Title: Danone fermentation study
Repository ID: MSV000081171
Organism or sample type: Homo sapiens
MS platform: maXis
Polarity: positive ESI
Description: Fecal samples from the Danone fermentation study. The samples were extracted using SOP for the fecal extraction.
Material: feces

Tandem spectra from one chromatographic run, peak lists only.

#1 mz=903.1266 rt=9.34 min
• 117.090(3)
• 175.134(2)
• 244.167(2)
• 331.207(2)
• 447.297(3)
• 564.374(2)
• 585.454(3)
• 736.540(4)
• 899.626(5)
• 900.148(15)
• 900.650(11)
• 901.152(11)
• 901.614(15)
• 903.127(100)

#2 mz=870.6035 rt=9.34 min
• 81.032(10)
• 87.045(52)
• 203.130(11)
• 313.196(9)
• 460.216(8)
• 533.258(15)
• 593.282(14)
• 849.575(24)
• 850.076(30)
• 850.578(17)
• 867.623(14)
• 868.138(10)
• 868.626(11)
• 870.600(100)

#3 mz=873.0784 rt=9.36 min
• 87.043(9)
• 175.134(3)
• 203.130(4)
• 460.225(3)
• 593.266(3)
• 821.049(2)
• 826.562(3)
• 849.571(9)
• 850.073(8)
• 870.099(20)
• 870.602(28)
• 871.104(17)
• 871.565(10)
• 873.079(100)

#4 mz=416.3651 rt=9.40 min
• 123.081(2)
• 150.068(10)
• 151.075(56)
• 152.082(9)
• 164.083(2)
• 177.091(5)
• 191.108(11)
• 192.110(2)
• 205.124(3)
• 416.365(100)

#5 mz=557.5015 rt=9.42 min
• 87.045(27)
• 253.219(46)
• 254.289(21)
• 270.279(45)
• 284.297(44)
• 444.422(30)
• 472.414(25)
• 473.431(21)
• 536.502(62)
• 537.502(51)
• 538.517(21)
• 554.517(58)
• 555.519(27)
• 557.503(100)

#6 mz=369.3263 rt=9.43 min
• 84.045(4)
• 147.117(7)
• 167.035(4)
• 171.090(5)
• 174.114(4)
• 185.159(4)
• 187.122(57)
• 200.119(4)
• 227.151(6)
• 259.127(5)
• 337.655(4)
• 367.134(5)
• 367.342(4)
• 369.329(100)

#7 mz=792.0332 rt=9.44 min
• 87.046(14)
• 99.078(21)
• 117.092(15)
• 157.126(16)
• 203.125(10)
• 215.164(10)
• 365.137(10)
• 768.524(10)
• 769.031(14)
• 769.547(10)
• 789.041(20)
• 789.558(36)
• 790.065(21)
• 792.036(100)

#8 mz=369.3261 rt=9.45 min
• 133.100(5)
• 161.137(5)
• 163.149(5)
• 172.098(6)
• 179.125(4)
• 186.117(7)
• 187.125(13)
• 188.131(8)
• 200.128(5)
• 237.114(5)
• 298.312(5)
• 354.013(5)
• 356.309(6)
• 369.329(100)

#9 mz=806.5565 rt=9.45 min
• 81.028(8)
• 87.043(9)
• 157.117(7)
• 264.158(6)
• 395.276(5)
• 469.325(7)
• 641.496(5)
• 802.615(15)
• 802.890(6)
• 803.594(12)
• 804.075(27)
• 804.532(5)
• 804.582(6)
• 806.557(100)

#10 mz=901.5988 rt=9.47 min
• 87.043(16)
• 88.046(3)
• 115.075(3)
• 203.132(5)
• 233.179(3)
• 649.399(3)
• 849.577(3)
• 878.596(6)
• 879.102(6)
• 880.099(3)
• 898.658(3)
• 899.122(36)
• 899.627(36)
• 901.599(100)

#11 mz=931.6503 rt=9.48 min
• 115.078(3)
• 117.089(5)
• 175.133(4)
• 233.181(6)
• 385.225(3)
• 389.260(3)
• 418.790(3)
• 927.699(4)
• 928.664(4)
• 929.169(12)
• 929.255(3)
• 929.570(3)
• 929.677(14)
• 931.642(100)

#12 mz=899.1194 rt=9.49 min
• 81.032(15)
• 87.043(78)
• 99.081(18)
• 117.090(17)
• 145.087(15)
• 203.129(22)
• 417.234(13)
• 849.574(14)
• 878.596(64)
• 879.092(56)
• 879.595(34)
• 895.738(16)
• 897.141(26)
• 899.123(100)

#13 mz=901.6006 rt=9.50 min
• 87.044(17)
• 117.092(3)
• 203.127(2)
• 649.434(2)
• 878.591(7)
• 879.090(10)
• 879.589(2)
• 880.091(4)
• 898.957(2)
• 899.123(22)
• 899.275(4)
• 899.625(23)
• 899.948(3)
• 901.599(100)

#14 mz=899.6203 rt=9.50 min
• 87.045(58)
• 99.079(10)
• 203.130(15)
• 233.172(10)
• 814.540(14)
• 878.598(35)
• 879.096(35)
• 879.607(24)
• 880.113(12)
• 895.600(15)
• 896.639(24)
• 897.137(23)
• 897.640(14)
• 899.619(100)

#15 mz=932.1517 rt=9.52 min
• 117.091(6)
• 505.328(2)
• 737.494(3)
• 795.543(2)
• 927.683(2)
• 928.161(2)
• 928.658(2)
• 929.168(13)
• 929.665(8)
• 930.170(8)
• 930.353(2)
• 930.536(2)
• 930.649(11)
• 932.150(100)

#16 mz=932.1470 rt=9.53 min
• 81.031(3)
• 117.089(5)
• 157.103(3)
• 186.128(2)
• 496.843(2)
• 621.410(2)
• 737.508(2)
• 795.555(2)
• 853.586(2)
• 928.661(2)
• 929.175(15)
• 929.669(20)
• 930.169(12)
• 932.148(100)

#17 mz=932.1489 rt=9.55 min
• 81.031(3)
• 175.134(2)
• 331.227(2)
• 389.252(2)
• 563.376(2)
• 564.389(2)
• 621.419(2)
• 737.508(2)
• 795.555(2)
• 929.175(16)
• 929.673(15)
• 930.169(11)
• 930.635(11)
• 932.148(100)

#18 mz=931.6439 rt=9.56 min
• 99.080(2)
• 117.091(3)
• 175.133(2)
• 186.123(2)
• 564.370(2)
• 621.427(2)
• 737.502(2)
• 795.541(2)
• 844.571(3)
• 928.137(2)
• 928.652(4)
• 929.171(19)
• 929.668(19)
• 931.645(100)

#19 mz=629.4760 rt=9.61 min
• 87.045(8)
• 175.131(7)
• 177.116(6)
• 267.185(6)
• 317.172(100)
• 318.152(7)
• 318.171(9)
• 345.202(18)
• 355.263(6)
• 625.498(8)
• 626.442(6)
• 626.507(46)
• 627.491(37)
• 629.474(81)

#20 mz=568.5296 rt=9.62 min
• 266.284(23)
• 267.233(52)
• 282.278(43)
• 284.295(51)
• 299.307(21)
• 310.312(52)
• 311.316(24)
• 532.505(28)
• 550.517(94)
• 551.520(63)
• 552.538(29)
• 565.571(49)
• 566.565(26)
• 568.526(100)

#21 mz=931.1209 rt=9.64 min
• 87.043(12)
• 200.121(3)
• 255.160(3)
• 258.167(2)
• 621.425(3)
• 907.612(7)
• 908.119(7)
• 908.619(3)
• 926.691(3)
• 927.642(3)
• 928.143(27)
• 928.642(27)
• 929.159(17)
• 931.122(100)

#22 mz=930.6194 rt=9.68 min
• 81.031(2)
• 87.044(13)
• 200.119(2)
• 203.131(4)
• 878.589(2)
• 907.621(5)
• 908.114(9)
• 908.617(4)
• 909.117(3)
• 926.677(4)
• 927.588(3)
• 928.142(20)
• 928.641(21)
• 930.619(100)

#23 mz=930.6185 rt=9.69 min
• 87.044(8)
• 145.088(2)
• 287.188(2)
• 765.515(2)
• 907.615(7)
• 908.117(4)
• 908.619(3)
• 909.132(3)
• 927.631(3)
• 927.679(3)
• 928.144(34)
• 928.641(38)
• 929.064(2)
• 930.622(100)

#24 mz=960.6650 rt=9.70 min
• 117.091(6)
• 175.135(3)
• 186.115(3)
• 389.249(4)
• 563.384(3)
• 564.371(3)
• 792.588(3)
• 792.617(3)
• 891.210(2)
• 957.189(4)
• 957.655(5)
• 958.191(21)
• 958.690(15)
• 960.666(100)

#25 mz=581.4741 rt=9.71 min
• 262.253(4)
• 267.066(2)
• 282.196(2)
• 362.190(2)
• 418.247(3)
• 452.365(4)
• 474.307(2)
• 544.527(2)
• 562.526(4)
• 579.295(2)
• 579.368(3)
• 579.493(2)
• 579.548(3)
• 581.476(100)

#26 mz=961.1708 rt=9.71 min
• 87.045(2)
• 117.089(7)
• 175.135(3)
• 233.176(3)
• 273.188(3)
• 795.527(3)
• 853.576(2)
• 937.147(3)
• 957.651(6)
• 958.190(18)
• 958.689(13)
• 959.188(11)
• 959.659(14)
• 961.171(100)

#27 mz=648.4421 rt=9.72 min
• 101.070(14)
• 117.091(6)
• 233.175(5)
• 244.172(5)
• 247.830(11)
• 267.176(6)
• 273.185(6)
• 331.223(6)
• 337.102(26)
• 338.116(5)
• 367.221(5)
• 645.502(7)
• 646.493(5)
• 648.442(100)

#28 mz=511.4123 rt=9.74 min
• 142.939(6)
• 144.186(2)
• 227.140(19)
• 228.144(3)
• 254.245(4)
• 255.250(2)
• 282.280(5)
• 283.190(2)
• 299.304(2)
• 508.584(4)
• 509.503(5)
• 509.585(3)
• 509.812(2)
• 511.412(100)

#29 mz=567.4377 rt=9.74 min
• 119.088(5)
• 282.280(18)
• 283.137(6)
• 283.168(48)
• 284.169(10)
• 284.291(7)
• 309.314(6)
• 310.311(22)
• 326.269(10)
• 546.530(13)
• 547.528(5)
• 564.531(13)
• 565.566(21)
• 567.438(100)

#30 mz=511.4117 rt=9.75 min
• 142.940(3)
• 157.123(1)
• 227.141(10)
• 228.144(1)
• 229.160(1)
• 254.246(2)
• 282.281(2)
• 307.246(1)
• 472.471(1)
• 508.575(2)
• 509.416(1)
• 509.504(3)
• 509.583(3)
• 511.412(100)
